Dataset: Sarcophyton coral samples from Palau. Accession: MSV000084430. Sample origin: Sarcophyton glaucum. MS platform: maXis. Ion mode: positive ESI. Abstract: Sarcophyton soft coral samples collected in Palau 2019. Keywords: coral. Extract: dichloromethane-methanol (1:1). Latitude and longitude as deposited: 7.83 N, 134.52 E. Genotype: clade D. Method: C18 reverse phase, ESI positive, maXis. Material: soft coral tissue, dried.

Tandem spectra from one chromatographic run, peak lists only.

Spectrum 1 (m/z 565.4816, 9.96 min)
above 33% of base peak	313.261
8-33%	309.229 314.266
below 8%	95.052 109.070 217.174 235.188 310.233 315.267 547.469

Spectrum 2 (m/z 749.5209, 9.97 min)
above 33% of base peak	749.520
8-33%	497.305
below 8%	184.050 239.222 243.065 313.262 493.271 494.275 498.308 746.561

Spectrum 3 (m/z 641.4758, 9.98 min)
above 33% of base peak	641.475
8-33%	264.253 385.227 502.494 520.506 639.461
below 8%	280.249 518.489 581.452 638.536

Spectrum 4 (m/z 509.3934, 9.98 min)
above 33% of base peak	509.394
8-33%	256.249 283.247
below 8%	95.052 109.067 123.050 235.189 251.184 481.811 507.305

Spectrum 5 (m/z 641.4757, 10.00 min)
above 33% of base peak	641.475
8-33%	264.252 502.494 520.506 581.454
below 8%	280.249 355.177 385.227 582.459 639.459

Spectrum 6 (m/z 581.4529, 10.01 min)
above 33% of base peak	581.452
8-33%	325.203 579.437
below 8%	95.052 235.189 282.263 323.187 326.206 327.218 328.219

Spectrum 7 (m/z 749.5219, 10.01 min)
above 33% of base peak	749.521
8-33%	184.051 497.304 746.563 747.512 747.561
below 8%	493.273 498.305 581.450 612.494

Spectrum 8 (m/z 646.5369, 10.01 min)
above 33% of base peak	264.253 502.494 503.498 520.506 521.509
8-33%	265.257 280.248 535.321 643.486 644.495

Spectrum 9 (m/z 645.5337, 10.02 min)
above 33% of base peak	264.253 280.249 502.494 503.499 520.504 521.508 642.479 643.486
8-33%	265.258 535.320

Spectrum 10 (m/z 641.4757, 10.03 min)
above 33% of base peak	355.178 502.494 520.505 641.476
8-33%	264.254 280.249 356.181 385.225 638.533 639.461

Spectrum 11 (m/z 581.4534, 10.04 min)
above 33% of base peak	325.203 579.438 581.452
8-33%	323.189 326.205 327.214
below 8%	133.072 173.109 324.193 328.218

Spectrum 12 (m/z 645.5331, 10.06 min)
above 33% of base peak	264.252 502.496 503.499 520.506 521.510 642.479 643.491
8-33%	265.255 280.249 518.493

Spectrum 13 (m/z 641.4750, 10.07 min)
above 33% of base peak	264.253 502.495 520.506 641.476
8-33%	280.249 385.228 638.537 639.461
below 8%	500.481 518.489

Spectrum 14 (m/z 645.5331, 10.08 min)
above 33% of base peak	264.253 502.494 503.498 520.505
8-33%	262.237 265.257 280.249 521.511 642.478 643.490

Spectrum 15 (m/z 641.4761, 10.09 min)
above 33% of base peak	264.252 385.227 502.493 520.506 641.475
8-33%	280.249 357.230 581.451 638.535 639.461

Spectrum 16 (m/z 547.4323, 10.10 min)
above 33% of base peak	403.311 547.430
8-33%	233.130 389.293 404.318 445.323 446.320 513.417 544.440 545.408

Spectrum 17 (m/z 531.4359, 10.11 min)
above 33% of base peak	531.435
8-33%	529.418
below 8%	81.034 119.058 389.292 390.303 403.315 407.301 408.313 528.413

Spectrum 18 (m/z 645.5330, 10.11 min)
above 33% of base peak	264.254 280.249 502.493 520.506 521.510 642.480 643.486
8-33%	265.256 386.230 503.499

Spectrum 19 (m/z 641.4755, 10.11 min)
above 33% of base peak	502.494 520.506 641.475
8-33%	264.254 357.229 385.226 581.450 638.536 639.467 639.539

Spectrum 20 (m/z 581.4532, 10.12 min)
above 33% of base peak	325.201 578.445 579.441 581.452
8-33%	323.185 327.219
below 8%	107.053 295.175 326.205 327.182

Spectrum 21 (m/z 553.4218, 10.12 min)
above 33% of base peak	550.628 553.421
8-33%	296.317 297.167 551.408 551.627
below 8%	147.088 264.253 536.502 538.510

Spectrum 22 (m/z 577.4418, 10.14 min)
above 33% of base peak	577.442
8-33%	295.174 325.202 575.384
below 8%	161.107 323.186 324.285 535.398 574.446 575.461

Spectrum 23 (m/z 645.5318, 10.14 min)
above 33% of base peak	264.253 280.250 502.494 503.499 520.506 521.508 643.492
8-33%	583.462 611.428 642.481

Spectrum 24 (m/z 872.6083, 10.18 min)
above 33% of base peak	872.609
8-33%	104.075 593.276 869.568
below 8%	132.074 343.177 533.257 592.268 685.620 870.562

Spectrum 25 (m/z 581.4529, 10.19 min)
above 33% of base peak	325.202 579.437 581.453
8-33%	326.204 327.218
below 8%	307.192 323.186 578.425

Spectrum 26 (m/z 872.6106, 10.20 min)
above 33% of base peak	872.609
8-33%	104.074 132.074
below 8%	343.177 533.251 544.361 593.277 869.561 870.572 870.651

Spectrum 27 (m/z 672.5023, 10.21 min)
above 33% of base peak	416.252
8-33%	352.252 417.256 418.253 670.560 672.501
below 8%	353.255 608.499 669.492 669.539

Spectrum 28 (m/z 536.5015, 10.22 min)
above 33% of base peak	262.237
8-33%	263.241 280.249
below 8%	94.031 250.236 256.246 281.252 518.489 533.447

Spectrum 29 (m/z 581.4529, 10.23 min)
above 33% of base peak	578.425 579.434 581.452
8-33%	322.175 323.187 325.204 327.216
below 8%	321.171 324.190 328.224

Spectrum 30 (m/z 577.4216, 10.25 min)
above 33% of base peak	577.421
8-33%	321.170
below 8%	322.174 323.186 324.192 339.182 340.186 574.452 575.416

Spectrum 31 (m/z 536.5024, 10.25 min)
above 33% of base peak	262.237
8-33%	250.237 263.240 280.249 533.448 534.452
below 8%	264.252 265.180 282.264 283.190

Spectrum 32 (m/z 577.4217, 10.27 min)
above 33% of base peak	577.421
8-33%	321.171
below 8%	196.074 322.174 323.185 339.183 340.185

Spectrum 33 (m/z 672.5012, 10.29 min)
above 33% of base peak	352.251 416.251 672.501
8-33%	353.254 417.256 608.502 609.508 670.560
below 8%	218.132 669.487

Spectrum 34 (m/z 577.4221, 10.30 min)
above 33% of base peak	577.421
8-33%	196.073 321.170
below 8%	197.075 322.172 323.187 325.204 339.181 574.455 575.462

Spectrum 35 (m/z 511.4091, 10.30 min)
above 33% of base peak	508.580 511.408
8-33%	256.247 283.249 509.392 509.582
below 8%	254.234 257.248 282.264 284.317

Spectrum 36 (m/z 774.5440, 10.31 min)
above 33% of base peak	163.984 731.501 732.506 774.547
8-33%	120.937 184.049 307.288 463.215 633.523 772.578

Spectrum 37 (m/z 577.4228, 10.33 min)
above 33% of base peak	577.422
8-33%	196.073 321.170 323.185 575.431
below 8%	276.215 322.176 325.205 463.293 574.453

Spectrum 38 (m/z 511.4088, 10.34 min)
above 33% of base peak	508.579 509.580 511.410
8-33%	254.230 256.248 283.249 509.394
below 8%	253.250 255.234 282.265

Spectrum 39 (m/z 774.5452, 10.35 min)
above 33% of base peak	163.983 731.503 732.509 772.576 774.547
8-33%	120.936 307.287 463.219 633.521 634.524

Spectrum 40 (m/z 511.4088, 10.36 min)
above 33% of base peak	508.578 509.583 511.409
8-33%	256.247 283.249
below 8%	254.232 257.254 274.257 282.263 509.397

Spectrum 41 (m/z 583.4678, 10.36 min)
above 33% of base peak	581.451 583.468
8-33%	325.200 327.220 580.439
below 8%	328.220 329.232 513.422 580.643 581.648

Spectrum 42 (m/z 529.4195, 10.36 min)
above 33% of base peak	529.420
below 8%	147.090 161.071 211.076 212.144 229.178 273.166 415.307 417.319 527.399

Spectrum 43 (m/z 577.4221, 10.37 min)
above 33% of base peak	575.428 577.424
8-33%	323.188 463.296 464.301
below 8%	321.168 325.203 351.172 574.440

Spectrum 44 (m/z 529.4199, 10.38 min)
above 33% of base peak	529.420
below 8%	158.943 212.147 253.127 273.164 275.187 276.245 417.330 501.426 527.409

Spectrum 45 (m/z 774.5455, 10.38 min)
above 33% of base peak	163.984 633.526 731.500 732.509 772.571 774.547
8-33%	120.936 307.286 463.217 634.524

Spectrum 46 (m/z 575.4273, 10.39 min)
above 33% of base peak	575.427
8-33%	321.172 463.300 573.404 573.450
below 8%	317.201 323.186 464.299 572.470 572.513

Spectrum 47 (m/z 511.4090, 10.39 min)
above 33% of base peak	508.579 509.581 511.408
8-33%	256.248 283.249
below 8%	257.251 509.239 509.391

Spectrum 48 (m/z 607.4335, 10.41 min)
above 33% of base peak	607.433
8-33%	351.183
below 8%	163.051 177.069 341.194 352.185 353.194 369.191 604.478 605.459

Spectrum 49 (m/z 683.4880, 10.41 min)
above 33% of base peak	683.490
8-33%	367.216 383.245 399.241 427.238 681.514
below 8%	84.991 428.245 623.467 680.533

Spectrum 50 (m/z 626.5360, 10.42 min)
above 33% of base peak	626.536
8-33%	84.993 311.209 369.231 623.031 623.466 624.030 624.518
below 8%	144.075 624.471

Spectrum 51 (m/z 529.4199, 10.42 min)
above 33% of base peak	529.420
below 8%	133.073 145.073 149.109 175.125 273.167 276.248 283.245 403.312 527.405

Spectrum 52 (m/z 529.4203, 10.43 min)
above 33% of base peak	529.420
below 8%	121.073 256.251 276.254 377.291 403.310 429.332 430.335 513.432 527.390

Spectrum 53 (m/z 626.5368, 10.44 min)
above 33% of base peak	626.537
8-33%	84.993 311.209 623.030 623.464 624.035 624.521
below 8%	99.012 367.214 624.474

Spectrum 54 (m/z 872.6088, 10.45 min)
above 33% of base peak	872.609
8-33%	104.075 132.074
below 8%	105.079 343.176 544.366 593.279 685.611 806.613 870.631

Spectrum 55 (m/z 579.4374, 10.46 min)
above 33% of base peak	577.421 579.437
8-33%	321.169 339.182
below 8%	163.052 323.187 325.203 576.410

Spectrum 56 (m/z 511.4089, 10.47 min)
above 33% of base peak	511.409
8-33%	238.163 283.250 508.578 509.581
below 8%	109.071 239.162 254.233 256.248 282.261

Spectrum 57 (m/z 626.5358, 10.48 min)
above 33% of base peak	626.536
8-33%	84.993 311.209 623.033 624.521
below 8%	99.012 541.007 623.461 624.038 624.472

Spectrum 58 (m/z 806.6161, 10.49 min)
above 33% of base peak	806.616
below 8%	333.160 496.322 738.567 803.624 804.638

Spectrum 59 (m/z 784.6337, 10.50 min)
above 33% of base peak	276.254
8-33%	259.227 277.257 328.310 424.370 586.554 587.559 604.566 605.570 766.620

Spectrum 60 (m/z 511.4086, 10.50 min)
above 33% of base peak	283.250 508.579 509.581 511.407
8-33%	256.246
below 8%	228.211 257.250 274.260 356.379

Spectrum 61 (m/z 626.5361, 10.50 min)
above 33% of base peak	626.535
8-33%	84.993 99.010 311.209 327.216 623.032 623.461 624.035 624.519
below 8%	624.481

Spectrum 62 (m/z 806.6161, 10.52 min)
above 33% of base peak	806.615
below 8%	184.050 226.931 482.328 738.572 739.569 740.570 803.617 804.593 804.637

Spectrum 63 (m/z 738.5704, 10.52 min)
above 33% of base peak	614.549 738.571
8-33%	358.298 482.323 483.325 615.552
below 8%	184.052 359.306 360.312 664.533

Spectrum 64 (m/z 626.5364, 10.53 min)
above 33% of base peak	626.537
8-33%	84.993 311.208 327.218 623.033 623.463 624.033 624.471 624.513
below 8%	99.012

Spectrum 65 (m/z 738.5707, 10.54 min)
above 33% of base peak	614.549 738.571
8-33%	358.298 482.323 483.328 615.551
below 8%	315.182 359.302 408.285 663.523

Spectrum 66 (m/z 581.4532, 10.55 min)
above 33% of base peak	579.435 581.454
8-33%	323.184 325.201 578.426
below 8%	276.221 296.320 326.203 327.218 578.497

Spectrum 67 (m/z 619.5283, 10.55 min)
above 33% of base peak	363.277 540.003 619.526
8-33%	364.281 393.962 455.980 475.988 477.984 558.016 617.477

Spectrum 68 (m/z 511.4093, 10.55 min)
above 33% of base peak	508.579 509.580
8-33%	256.247 283.250 511.409
below 8%	228.216 311.280

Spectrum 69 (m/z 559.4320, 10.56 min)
above 33% of base peak	303.179 557.449
8-33%	194.060 284.281 304.182 435.338 538.515 556.438 556.532
below 8%	303.223

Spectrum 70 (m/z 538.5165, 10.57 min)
above 33% of base peak	264.253
8-33%	252.252 265.256 282.265
below 8%	283.267 536.609

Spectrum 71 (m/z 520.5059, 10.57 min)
above 33% of base peak	264.254
8-33%	252.252 265.256 282.266
below 8%	283.270 518.448

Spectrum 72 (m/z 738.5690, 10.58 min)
above 33% of base peak	614.549 738.572
8-33%	184.048 315.180 358.298 482.325 615.553
below 8%	483.330 616.549 735.554

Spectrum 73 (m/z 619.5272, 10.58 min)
above 33% of base peak	363.276 540.003 617.474 619.528
8-33%	413.970 475.989 477.983 557.451 558.016 560.498

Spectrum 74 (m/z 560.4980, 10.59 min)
above 33% of base peak	560.498
8-33%	303.177 557.451 558.454
below 8%	302.270 328.226 430.338 435.338 539.523 558.516

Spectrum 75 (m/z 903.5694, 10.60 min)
above 33% of base peak	538.256 625.265 626.266 903.570
8-33%	537.250 565.245 566.248 607.252 885.559 886.564

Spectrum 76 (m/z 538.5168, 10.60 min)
above 33% of base peak	264.253
8-33%	252.252 265.256 282.265 536.609
below 8%	283.267

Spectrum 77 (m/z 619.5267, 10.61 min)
above 33% of base peak	363.277 477.986 540.002 619.527
8-33%	393.964 413.972 455.980 475.988 558.015 617.483

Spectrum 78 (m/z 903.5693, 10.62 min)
above 33% of base peak	565.244 625.265 626.271 903.570
8-33%	538.255 566.248 607.254 624.261 885.551 886.560

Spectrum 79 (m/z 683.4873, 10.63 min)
above 33% of base peak	399.243 424.278 616.526 680.528 681.531 683.488
8-33%	360.277 383.249 400.247 617.530

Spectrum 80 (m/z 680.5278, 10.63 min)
above 33% of base peak	680.527
8-33%	360.277 383.249 399.245 424.279 425.282 616.527 617.531
below 8%	362.293 677.539

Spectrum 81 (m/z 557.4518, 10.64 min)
above 33% of base peak	557.450
8-33%	301.201 555.437
below 8%	135.051 159.090 190.111 253.216 299.190 303.178 430.342

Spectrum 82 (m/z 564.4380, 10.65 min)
above 33% of base peak	196.073 564.438
8-33%	197.076
below 8%	264.215 309.272

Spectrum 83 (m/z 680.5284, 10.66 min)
above 33% of base peak	680.528
8-33%	360.279 424.279 616.525 617.524
below 8%	84.993 425.283 515.441 677.467 678.564

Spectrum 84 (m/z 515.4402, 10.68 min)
above 33% of base peak	513.423 515.439
8-33%	256.247 283.252 512.495 513.498
below 8%	109.034 264.259 284.249 311.285

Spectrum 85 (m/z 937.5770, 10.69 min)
above 33% of base peak	492.210 627.245 659.272 660.277
8-33%	432.187 493.211 599.250 628.247 629.239 661.281

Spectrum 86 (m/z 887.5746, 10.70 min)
above 33% of base peak	591.260 592.262 609.270
8-33%	531.237 608.262 610.272 869.565 887.575
below 8%	559.232 870.562

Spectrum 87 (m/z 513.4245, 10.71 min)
above 33% of base peak	513.425
below 8%	256.247 257.253 283.251 356.375 357.385 510.587 511.301 511.410

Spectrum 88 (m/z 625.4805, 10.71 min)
above 33% of base peak	622.029 625.480
8-33%	477.986 540.003 565.458 623.032
below 8%	99.012 311.211 558.012 559.466

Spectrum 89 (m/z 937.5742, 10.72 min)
above 33% of base peak	492.209 627.245 659.273 660.274
8-33%	432.184 493.212 599.254 600.259 628.252 629.237

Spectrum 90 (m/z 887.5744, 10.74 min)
above 33% of base peak	591.259 592.263 609.271
8-33%	531.235 593.266 608.264 610.274 869.566 887.573
below 8%	559.233

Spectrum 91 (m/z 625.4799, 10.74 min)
above 33% of base peak	622.029
8-33%	540.003 623.030 625.481
below 8%	84.993 99.011 477.985 559.466 565.454 623.469

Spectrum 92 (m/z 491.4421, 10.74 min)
above 33% of base peak	113.065 165.102 235.188 253.199
8-33%	107.053 141.101 153.101 179.121 217.178 254.203

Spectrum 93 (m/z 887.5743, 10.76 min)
above 33% of base peak	591.260 592.262 609.271
8-33%	531.237 593.267 608.263 610.275 869.564 887.574
below 8%	870.566

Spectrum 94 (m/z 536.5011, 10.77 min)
above 33% of base peak	113.065 253.198
8-33%	107.053 217.177 235.185 254.207 262.240 282.268 533.449 534.457

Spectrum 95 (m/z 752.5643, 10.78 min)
above 33% of base peak	361.264
8-33%	203.159 269.211 294.301 307.285 362.265 392.286 611.539
below 8%	393.293 749.570

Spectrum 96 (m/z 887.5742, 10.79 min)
above 33% of base peak	591.260 592.263 609.270
8-33%	531.237 559.233 593.266 608.263 610.273 869.564 887.574

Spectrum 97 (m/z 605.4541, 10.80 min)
above 33% of base peak	605.454
8-33%	321.171
below 8%	224.106 323.190 339.183 348.277 349.272 602.560 603.496 603.553

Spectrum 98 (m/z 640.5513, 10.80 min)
above 33% of base peak	638.537 640.551
8-33%	84.994 297.194
below 8%	144.075 151.120 195.152 285.265 295.177 298.197

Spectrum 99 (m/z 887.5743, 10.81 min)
above 33% of base peak	591.260 592.263 609.270
8-33%	531.237 559.232 593.266 608.263 610.274 869.562 887.573

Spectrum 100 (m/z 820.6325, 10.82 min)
above 33% of base peak	820.632
below 8%	146.958 184.050 305.161 333.154 349.151 499.331 816.611 817.603 818.618

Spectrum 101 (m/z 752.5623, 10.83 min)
above 33% of base peak	361.263
8-33%	121.071 203.159 307.287 362.267 392.286 393.290 611.541 749.581
below 8%	119.057

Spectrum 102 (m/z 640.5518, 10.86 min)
above 33% of base peak	638.536 640.551
8-33%	84.993 297.193
below 8%	144.073 177.142 195.151 267.253 298.194 637.499

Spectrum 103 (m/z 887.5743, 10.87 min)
above 33% of base peak	591.260 592.263 609.270
8-33%	531.237 549.248 593.267 608.262 610.274 869.563 887.574

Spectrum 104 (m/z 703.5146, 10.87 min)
above 33% of base peak	703.514
8-33%	591.387
below 8%	304.142 444.302 461.241 479.258 480.253 592.390 700.545 701.529

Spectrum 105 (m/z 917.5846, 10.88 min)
above 33% of base peak	551.264 552.268 639.281 917.585
8-33%	553.275 561.212 640.287 641.267 830.585
below 8%	607.253

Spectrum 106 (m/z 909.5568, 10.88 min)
above 33% of base peak	631.253 632.258 909.557
8-33%	537.224 538.227 555.233 581.214 587.259 613.240
below 8%	614.245

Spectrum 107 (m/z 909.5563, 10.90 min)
above 33% of base peak	631.252 632.255 909.556
8-33%	537.222 538.227 555.236 581.215 587.262 613.242 633.260

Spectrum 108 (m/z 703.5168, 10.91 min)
above 33% of base peak	703.514
8-33%	293.085 444.306 591.387 700.543 701.478 701.530
below 8%	416.254 551.320 592.387

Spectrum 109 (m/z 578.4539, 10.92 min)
above 33% of base peak	196.073 578.453
8-33%	197.075

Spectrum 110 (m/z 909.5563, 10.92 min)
above 33% of base peak	631.252 632.257 909.556
8-33%	537.224 555.237 556.240 581.216 587.262 613.246 633.259

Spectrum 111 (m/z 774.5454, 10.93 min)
above 33% of base peak	163.983 731.503 732.504 772.577 774.546
8-33%	120.936 463.218 633.521 634.528 771.624

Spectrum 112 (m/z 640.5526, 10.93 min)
above 33% of base peak	638.539 640.551
8-33%	297.195
below 8%	84.994 99.011 112.044 177.141 285.262 298.192 637.518

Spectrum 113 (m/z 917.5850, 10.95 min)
above 33% of base peak	579.260 639.281 885.557 886.560 917.584
8-33%	552.275 565.242 580.264 607.256 640.284

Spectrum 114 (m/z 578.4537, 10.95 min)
above 33% of base peak	196.074 578.454
8-33%	197.076
below 8%	276.212

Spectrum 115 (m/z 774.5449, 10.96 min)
above 33% of base peak	163.984 633.522 731.503 732.504 772.575 774.546
8-33%	120.936 307.288 463.216 634.527

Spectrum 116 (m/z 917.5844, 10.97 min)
above 33% of base peak	579.259 607.255 639.282 885.557 917.584
8-33%	552.271 565.244 580.263 640.284 886.559

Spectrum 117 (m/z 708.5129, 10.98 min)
above 33% of base peak	495.261 551.327 552.329 607.391 608.394 663.453 664.457
8-33%	439.198 496.266 609.398

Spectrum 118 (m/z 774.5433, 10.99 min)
above 33% of base peak	163.984 731.498 772.576 774.546
8-33%	104.076 111.060 120.936 633.521 634.521 732.507
